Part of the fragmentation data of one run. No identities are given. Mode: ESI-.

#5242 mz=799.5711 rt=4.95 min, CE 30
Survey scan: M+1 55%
407.279:0.77, 408.282:1.00, 409.285:0.37

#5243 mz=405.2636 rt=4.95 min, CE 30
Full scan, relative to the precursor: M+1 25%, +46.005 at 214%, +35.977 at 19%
361.273:0.02, 405.263:1.00

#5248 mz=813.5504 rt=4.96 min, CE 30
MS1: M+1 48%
405.263:1.00, 406.267:0.07, 407.279:0.72, 408.283:0.05

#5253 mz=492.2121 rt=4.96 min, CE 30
96.960:0.01, 100.933:0.03, 101.933:0.01, 116.928:0.05, 117.928:0.02, 296.111:0.02, 297.118:0.02, 448.224:0.01,
456.194:0.01, 474.202:0.05, 492.211:1.00

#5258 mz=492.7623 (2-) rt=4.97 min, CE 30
116.928:0.04, 288.619:0.09, 295.608:0.03, 296.111:0.04, 296.616:1.00, 297.118:0.27, 474.202:0.08

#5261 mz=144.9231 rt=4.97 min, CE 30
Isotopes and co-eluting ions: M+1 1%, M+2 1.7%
100.933:1.00

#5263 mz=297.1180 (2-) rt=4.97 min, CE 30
96.960:0.10, 297.118:1.00, 496.273:0.10, 497.279:0.02

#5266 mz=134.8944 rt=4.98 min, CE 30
134.867:0.03, 134.894:1.00, 134.922:0.01

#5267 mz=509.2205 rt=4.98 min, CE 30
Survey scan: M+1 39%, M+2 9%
78.959:0.05, 80.965:0.09, 96.960:0.10, 100.933:0.05, 116.928:0.64, 117.020:0.03, 140.012:0.08, 152.996:0.10,
281.207:0.03, 281.248:1.00, 305.124:0.13, 491.194:0.11

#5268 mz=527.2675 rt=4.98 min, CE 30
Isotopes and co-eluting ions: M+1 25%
96.960:0.04, 116.928:0.01, 152.996:0.01, 459.273:0.01, 481.175:0.01, 527.266:1.00

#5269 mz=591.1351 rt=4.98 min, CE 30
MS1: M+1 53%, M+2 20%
200.858:1.00, 201.859:0.05, 591.138:0.04

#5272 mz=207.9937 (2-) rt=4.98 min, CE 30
79.957:1.00, 80.965:0.07, 121.029:0.09, 127.870:0.04, 168.015:0.92, 168.517:0.14, 199.007:0.04, 200.986:0.16,
207.994:0.55, 215.002:0.06, 256.074:0.11, 335.021:0.05, 336.030:0.47, 337.034:0.09

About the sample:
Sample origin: Mus musculus
MS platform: Thermo Orbitrap Exploris 120
Preparation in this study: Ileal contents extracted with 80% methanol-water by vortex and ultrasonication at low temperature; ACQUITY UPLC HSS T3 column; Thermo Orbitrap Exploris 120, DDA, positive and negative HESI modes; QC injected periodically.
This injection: treatment: sodium fluoride (gavage); strain: C57BL/6J; dose: 24 mg/kg; time: 8 weeks; material: ileal contents; extract: 80% methanol-water
Data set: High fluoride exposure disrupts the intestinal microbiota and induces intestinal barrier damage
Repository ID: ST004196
